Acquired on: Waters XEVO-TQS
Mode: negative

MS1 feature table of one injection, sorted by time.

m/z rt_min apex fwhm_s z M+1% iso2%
293.209 0.62 1.5e6 40 - - -
135.847 0.66 1.6e6 66 - - -
325.409 0.66 1.5e6 18 - - -
266.641 0.88 1.7e6 100 - - -
126.116 0.92 1.3e6 26 - - -
118.881 0.97 1.2e6 18 - - -
136.616 0.97 1.1e6 21 - - -
232.647 1.01 1.7e6 42 - - -
292.889 1.01 1.0e6 26 - - -
125.796 1.10 1.5e6 26 - - -
88.854 1.10 1.5e6 97 - - -
137.256 1.14 1.6e6 13 - - -
89.238 1.14 1.6e6 29 - - -
232.519 1.14 1.4e6 18 - - -
94.808 1.14 1.2e6 40 - - -
499.143 1.23 1.5e6 45 - - -
135.783 1.23 1.3e6 24 - - -
227.014 1.23 1.1e6 21 - - -
367.340 1.23 1.1e6 16 - - -
115.232 1.27 1.6e6 53 - - -
88.726 1.27 1.5e6 18 - - -
124.003 1.32 1.4e6 13 - - -
168.499 1.32 1.4e6 13 - - -
125.860 1.32 1.2e6 26 - - -
119.201 1.32 1.1e6 24 - - -
421.816 1.32 1.1e6 40 - - -
265.233 1.36 1.3e6 18 - - -
156.655 1.36 1.1e6 29 - - -
125.988 1.41 1.4e6 21 - - -
171.188 1.45 1.6e6 29 - - -
156.783 1.45 1.3e6 29 - - -
232.583 1.45 1.1e6 24 - - -
269.138 1.49 1.3e6 42 - - -
165.362 1.49 1.2e6 24 - - -
227.206 1.49 1.1e6 29 - - -
233.096 1.54 1.5e6 16 - - -
137.896 1.54 1.5e6 26 - - -
136.744 1.54 1.4e6 21 - - -
479.235 1.54 1.2e6 29 - - -
268.690 1.54 1.2e6 32 - - -
160.688 1.54 9.7e5 29 - - -
269.010 1.58 1.6e6 58 - - -
156.911 1.58 1.5e6 24 - - -
227.142 1.58 1.5e6 34 - - -
233.031 1.58 1.4e6 13 - - -
181.047 1.58 1.4e6 24 - - -
137.832 1.58 1.2e6 13 - - -
137.192 1.63 1.5e6 61 - - -
124.131 1.63 1.5e6 69 - - -
157.103 1.63 1.5e6 18 - - -
123.811 1.63 1.3e6 32 - - -
256.526 1.63 1.3e6 53 - - -
249.036 1.67 1.2e6 29 - - -
140.457 1.71 1.6e6 58 - - -
93.336 1.71 1.5e6 18 - - -
241.162 1.76 1.6e6 55 - - -
137.256 1.76 1.5e6 26 - - -
165.618 1.76 9.7e5 13 - - -
156.847 1.80 1.6e6 40 - - -
114.464 1.80 1.3e6 29 - - -
276.692 1.80 1.3e6 26 - - -
138.024 1.85 1.6e6 58 - - -
124.067 1.85 1.5e6 47 - - -
160.816 1.85 1.5e6 21 - - -
92.567 1.85 1.4e6 18 - - -
216.386 1.85 1.4e6 47 - - -
151.533 1.85 1.3e6 34 - - -
92.695 1.85 1.2e6 71 - - -
198.909 1.85 1.1e6 18 - - -
88.598 1.85 1.0e6 29 - - -
284.502 1.89 1.2e6 21 - - -
168.435 1.93 9.5e5 21 - - -
171.380 1.98 1.6e6 53 - - -
576.148 1.98 1.4e6 16 - - -
135.847 2.02 1.3e6 21 - - -
60.235 2.02 1.3e6 29 - - -
265.361 2.02 1.2e6 18 - - -
274.964 2.02 1.2e6 26 - - -
252.877 2.02 9.0e5 24 - - -
498.247 2.06 1.5e6 42 - - -
121.058 2.06 1.5e6 26 - - -
216.450 2.11 1.6e6 58 - - -
127.909 2.11 1.4e6 29 - - -
59.914 2.15 1.5e6 26 - - -
117.153 2.15 1.2e6 47 - - -
125.668 2.15 1.2e6 66 - - -
479.107 2.20 1.5e6 92 - - -
157.231 2.20 1.5e6 90 - - -
201.022 2.20 1.2e6 34 - - -
201.150 2.20 9.9e5 24 - - -
120.930 2.24 1.4e6 47 - - -
235.080 2.24 1.4e6 18 - - -
156.655 2.24 1.3e6 32 - - -
479.235 2.24 1.3e6 45 - - -
92.631 2.24 1.1e6 29 - - -
159.088 2.24 1.1e6 24 - - -
284.118 2.28 1.5e6 37 - - -
233.096 2.28 1.5e6 47 - - -
60.043 2.28 1.4e6 32 - - -
135.911 2.28 1.4e6 21 - - -
138.088 2.28 1.4e6 29 - - -
478.915 2.28 1.4e6 45 - - -
275.028 2.28 8.1e5 26 - - -
136.616 2.33 1.3e6 50 - - -
136.680 2.33 1.3e6 26 - - -
116.769 2.33 1.2e6 24 - - -
115.232 2.37 1.5e6 47 - - -
95.000 2.42 1.5e6 24 - - -
169.203 2.42 1.3e6 21 - - -
135.719 2.42 1.2e6 24 - - -
280.725 2.42 1.1e6 24 - - -
152.301 2.42 9.1e5 13 - - -
137.704 2.46 1.3e6 18 - - -
123.875 2.46 1.3e6 42 - - -
125.540 2.46 1.2e6 24 - - -
170.868 2.50 1.5e6 76 - - -
282.582 2.50 1.3e6 29 - - -
165.810 2.50 9.9e5 24 - - -
158.896 2.55 1.6e6 53 - - -
240.906 2.55 1.5e6 16 - - -
200.829 2.55 1.2e6 50 - - -
268.818 2.55 1.2e6 21 - - -
89.302 2.55 1.2e6 40 - - -
284.182 2.55 1.1e6 32 - - -
265.041 2.59 1.6e6 92 - - -
293.337 2.59 1.4e6 18 - - -
123.747 2.59 1.3e6 29 - - -
173.236 2.64 1.4e6 26 - - -
265.297 2.64 1.4e6 63 - - -
116.640 2.64 1.2e6 26 - - -
325.089 2.64 8.9e5 18 - - -
168.691 2.68 1.6e6 47 - - -
151.661 2.68 1.5e6 26 - - -
128.165 2.68 1.1e6 18 - - -
227.270 2.68 1.1e6 13 - - -
477.635 2.72 1.6e6 29 - - -
200.958 2.72 1.6e6 50 - - -
151.533 2.72 1.1e6 24 - - -
136.680 2.77 1.5e6 21 - - -
136.744 2.77 1.4e6 84 - - -
123.619 2.77 1.2e6 40 - - -
632.156 2.77 9.0e5 26 - - -
160.816 2.81 1.6e6 34 - - -
264.721 2.86 1.7e6 47 - - -
256.462 2.86 1.6e6 13 - - -
227.014 2.86 1.0e6 18 - - -
267.218 2.90 1.5e6 47 - - -
266.769 2.90 1.4e6 50 - - -
146.539 2.90 1.4e6 34 - - -
88.598 2.90 1.3e6 13 - - -
152.301 2.90 1.0e6 40 - - -
127.781 2.90 9.2e5 13 - - -
168.563 2.90 8.5e5 13 - - -
136.040 2.94 1.6e6 21 - - -
264.977 2.94 1.3e6 53 - - -
172.276 2.94 1.2e6 29 - - -
154.670 2.94 1.2e6 16 - - -
576.596 2.94 9.9e5 26 - - -
268.882 2.99 1.6e6 55 - - -
135.783 2.99 1.5e6 18 - - -
128.229 2.99 1.3e6 21 - - -
690.659 2.99 1.3e6 24 - - -
325.153 2.99 1.2e6 18 - - -
135.847 2.99 1.1e6 34 - - -
690.851 2.99 1.1e6 24 - - -
201.278 2.99 9.3e5 32 - - -
138.088 2.99 7.8e5 26 - - -
114.464 3.03 1.1e6 16 - - -
690.595 3.03 9.5e5 16 - - -
232.455 3.03 8.3e5 26 - - -
173.236 3.07 1.5e6 26 - - -
201.022 3.07 1.5e6 26 - - -
116.704 3.07 1.4e6 69 - - -
299.162 3.07 1.0e6 29 - - -
201.150 3.12 1.6e6 50 - - -
266.513 3.12 1.6e6 29 - - -
264.913 3.12 1.4e6 34 - - -
172.532 3.12 1.2e6 61 - - -
172.468 3.12 1.2e6 71 - - -
172.212 3.16 1.7e6 24 - - -
266.641 3.16 1.6e6 40 - - -
125.860 3.16 1.6e6 42 - - -
155.054 3.16 1.3e6 21 - - -
283.798 3.16 1.2e6 18 - - -
92.823 3.21 1.5e6 29 - - -
266.577 3.21 1.5e6 21 - - -
171.060 3.21 1.4e6 26 - - -
157.103 3.21 1.4e6 45 - - -
95.064 3.21 1.1e6 26 - - -
147.308 3.25 1.5e6 21 - - -
121.058 3.25 1.4e6 61 - - -
125.924 3.25 1.4e6 29 - - -
151.917 3.25 1.4e6 103 - - -
479.107 3.25 1.3e6 26 - - -
269.202 3.25 1.3e6 45 - - -
114.528 3.25 1.0e6 37 - - -
151.725 3.25 1.0e6 42 - - -
477.635 3.25 9.3e5 16 - - -
124.131 3.29 1.6e6 42 - - -
187.001 3.29 1.4e6 26 - - -
170.932 3.29 1.4e6 29 - - -
146.475 3.29 1.3e6 66 - - -
265.233 3.29 1.1e6 34 - - -
135.975 3.34 1.4e6 26 - - -
127.973 3.34 1.4e6 40 - - -
173.300 3.34 6.6e5 29 - - -
187.193 3.38 1.3e6 24 - - -
128.229 3.38 1.1e6 16 - - -
217.475 3.38 1.0e6 29 - - -
284.182 3.38 1.0e6 29 - - -
201.214 3.38 9.2e5 16 - - -
170.804 3.38 9.1e5 26 - - -
123.811 3.43 1.2e6 34 - - -
367.147 3.43 9.8e5 18 - - -
267.282 3.47 1.3e6 47 - - -
201.278 3.51 1.5e6 21 - - -
157.039 3.51 1.5e6 13 - - -
88.598 3.51 1.4e6 50 - - -
118.881 3.51 1.3e6 69 - - -
116.769 3.51 1.2e6 32 - - -
136.680 3.51 1.0e6 16 - - -
169.203 3.56 1.6e6 37 - - -
284.374 3.56 1.6e6 16 - - -
256.334 3.56 1.4e6 21 - - -
116.897 3.56 1.2e6 50 - - -
165.426 3.56 9.9e5 13 - - -
227.014 3.56 9.8e5 34 - - -
123.747 3.60 1.6e6 37 - - -
200.894 3.60 1.4e6 24 - - -
187.065 3.60 1.3e6 21 - - -
94.936 3.60 9.9e5 29 - - -
136.552 3.60 9.5e5 61 - - -
341.349 3.60 7.9e5 18 - - -
121.314 3.65 1.7e6 11 - - -
477.635 3.65 1.3e6 26 - - -
267.089 3.65 1.0e6 34 - - -
451.134 3.69 1.6e6 18 - - -
136.104 3.69 1.3e6 47 - - -
135.847 3.69 1.2e6 11 - - -
213.057 3.69 1.1e6 34 - - -
116.576 3.69 1.0e6 16 - - -
256.462 3.73 1.5e6 40 - - -
151.661 3.73 1.5e6 55 - - -
282.582 3.73 1.4e6 21 - - -
284.438 3.73 1.1e6 26 - - -
114.656 3.78 1.7e6 76 - - -
159.152 3.78 1.1e6 26 - - -
215.234 3.78 8.7e5 21 - - -
200.829 3.82 1.6e6 47 - - -
266.833 3.82 1.6e6 18 - - -
499.015 3.82 1.5e6 84 - - -
284.310 3.82 1.4e6 37 - - -
172.212 3.82 1.1e6 18 - - -
264.657 3.82 1.1e6 16 - - -
283.670 3.82 1.0e6 34 - - -
217.411 3.87 1.5e6 29 - - -
255.758 3.87 1.3e6 29 - - -
168.755 3.91 1.4e6 61 - - -
125.988 3.91 1.1e6 32 - - -
141.417 3.95 1.5e6 79 - - -
92.759 3.95 1.4e6 42 - - -
92.631 3.95 1.4e6 26 - - -
499.143 3.95 1.4e6 21 - - -
498.311 3.95 1.2e6 24 - - -
281.237 3.95 8.8e5 21 - - -
180.471 3.95 8.1e5 21 - - -
157.039 4.00 1.5e6 32 - - -
451.646 4.00 1.5e6 16 - - -
210.817 4.00 1.5e6 61 - - -
256.526 4.00 1.4e6 61 - - -
240.842 4.00 1.4e6 66 - - -
266.577 4.00 1.3e6 21 - - -
187.193 4.00 1.2e6 16 - - -
210.881 4.04 1.3e6 71 - - -
266.513 4.04 1.0e6 26 - - -
127.973 4.08 1.7e6 58 - - -
340.965 4.08 1.5e6 29 - - -
498.951 4.08 1.4e6 74 - - -
127.652 4.08 1.3e6 26 - - -
135.911 4.08 1.2e6 18 - - -
151.725 4.08 1.2e6 21 - - -
266.961 4.08 1.2e6 29 - - -
478.851 4.08 1.1e6 16 - - -
266.641 4.08 1.0e6 29 - - -
269.138 4.08 9.7e5 37 - - -
135.847 4.08 7.9e5 21 - - -
127.781 4.13 1.7e6 76 - - -
264.721 4.13 1.7e6 16 - - -
123.683 4.13 1.4e6 21 - - -
256.334 4.13 1.3e6 24 - - -
117.217 4.13 1.2e6 53 - - -
499.079 4.13 1.2e6 21 - - -
212.865 4.13 9.6e5 24 - - -
136.616 4.13 9.4e5 16 - - -
154.926 4.17 1.6e6 42 - - -
232.519 4.17 1.5e6 50 - - -
93.016 4.17 1.4e6 29 - - -
118.625 4.17 1.3e6 29 - - -
157.231 4.17 1.2e6 13 - - -
168.627 4.17 1.1e6 21 - - -
76.945 4.17 1.0e6 21 - - -
266.705 4.22 1.6e6 50 - - -
169.139 4.22 1.3e6 24 - - -
227.014 4.22 1.0e6 16 - - -
123.875 4.26 1.4e6 132 - - -
128.165 4.26 1.4e6 71 - - -
340.837 4.26 1.3e6 24 - - -
136.040 4.26 1.3e6 18 - - -
151.789 4.26 1.3e6 45 - - -
266.833 4.26 1.2e6 21 - - -
341.285 4.26 1.1e6 24 - - -
135.655 4.26 1.1e6 26 - - -
264.785 4.26 1.0e6 40 - - -
152.173 4.26 9.7e5 11 - - -
478.531 4.30 1.6e6 121 - - -
264.849 4.30 1.5e6 26 - - -
172.468 4.30 1.3e6 40 - - -
269.010 4.30 1.2e6 76 - - -
135.719 4.30 1.0e6 32 - - -
499.143 4.30 9.9e5 26 - - -
165.426 4.35 1.3e6 34 - - -
267.218 4.35 1.2e6 50 - - -
196.924 4.35 1.2e6 24 - - -
256.462 4.35 1.1e6 26 - - -
125.860 4.35 7.6e5 21 - - -
186.873 4.39 1.5e6 42 - - -
265.041 4.39 1.4e6 58 - - -
88.598 4.39 1.3e6 45 - - -
266.769 4.39 1.2e6 21 - - -
158.832 4.39 1.2e6 21 - - -
197.180 4.44 1.5e6 16 - - -
92.823 4.44 1.4e6 66 - - -
227.270 4.44 1.2e6 40 - - -
171.892 4.48 1.3e6 21 - - -
89.046 4.52 1.5e6 92 - - -
200.765 4.52 1.4e6 42 - - -
341.221 4.52 1.2e6 47 - - -
240.778 4.52 1.2e6 26 - - -
232.903 4.52 1.1e6 50 - - -
171.124 4.52 9.8e5 26 - - -
125.796 4.52 8.0e5 21 - - -
266.577 4.57 1.4e6 42 - - -
451.070 4.57 1.4e6 82 - - -
227.206 4.57 1.3e6 32 - - -
116.576 4.57 1.2e6 61 - - -
156.591 4.57 1.2e6 21 - - -
201.342 4.57 1.1e6 18 - - -
127.717 4.57 1.1e6 26 - - -
253.005 4.57 1.1e6 26 - - -
200.637 4.61 1.7e6 47 - - -
187.065 4.61 1.7e6 47 - - -
115.232 4.61 1.6e6 195 - - -
118.689 4.61 1.2e6 84 - - -
146.731 4.66 1.5e6 24 - - -
92.888 4.66 9.7e5 16 - - -
124.003 4.66 9.1e5 37 - - -
201.214 4.70 1.5e6 66 - - -
211.073 4.70 1.1e6 40 - - -
126.052 4.74 1.4e6 18 - - -
340.709 4.74 1.4e6 50 - - -
478.851 4.74 1.2e6 24 - - -
92.695 4.74 7.8e5 26 - - -
160.880 4.74 7.7e5 18 - - -
241.034 4.79 1.6e6 50 - - -
232.967 4.79 1.6e6 82 - - -
227.334 4.79 1.5e6 21 - - -
93.144 4.79 1.4e6 37 - - -
187.193 4.79 1.3e6 84 - - -
154.926 4.79 1.2e6 11 - - -
146.475 4.79 1.2e6 13 - - -
94.552 4.79 1.2e6 24 - - -
155.054 4.79 8.9e5 18 - - -
265.233 4.83 1.4e6 69 - - -
498.311 4.83 1.4e6 58 - - -
94.488 4.83 1.4e6 21 - - -
92.759 4.83 1.3e6 37 - - -
135.783 4.83 1.3e6 18 - - -
140.457 4.83 1.2e6 45 - - -
264.913 4.83 1.1e6 45 - - -
264.849 4.83 9.6e5 13 - - -
269.202 4.83 8.0e5 13 - - -
117.025 4.88 1.6e6 63 - - -
232.647 4.88 1.5e6 26 - - -
340.965 4.88 1.5e6 53 - - -
169.139 4.88 1.5e6 13 - - -
340.837 4.88 1.3e6 32 - - -
168.947 4.88 1.2e6 21 - - -
197.180 4.92 1.2e6 45 - - -
197.052 4.96 1.6e6 126 - - -
136.808 4.96 1.6e6 37 - - -
200.894 4.96 1.5e6 129 - - -
283.990 4.96 1.3e6 79 - - -
266.705 4.96 8.5e5 29 - - -
196.668 4.96 8.3e5 37 - - -
264.721 5.01 1.6e6 42 - - -
293.017 5.01 1.4e6 37 - - -
256.334 5.01 1.3e6 34 - - -
119.265 5.01 1.3e6 71 - - -
196.540 5.01 1.2e6 13 - - -
215.042 5.01 1.1e6 21 - - -
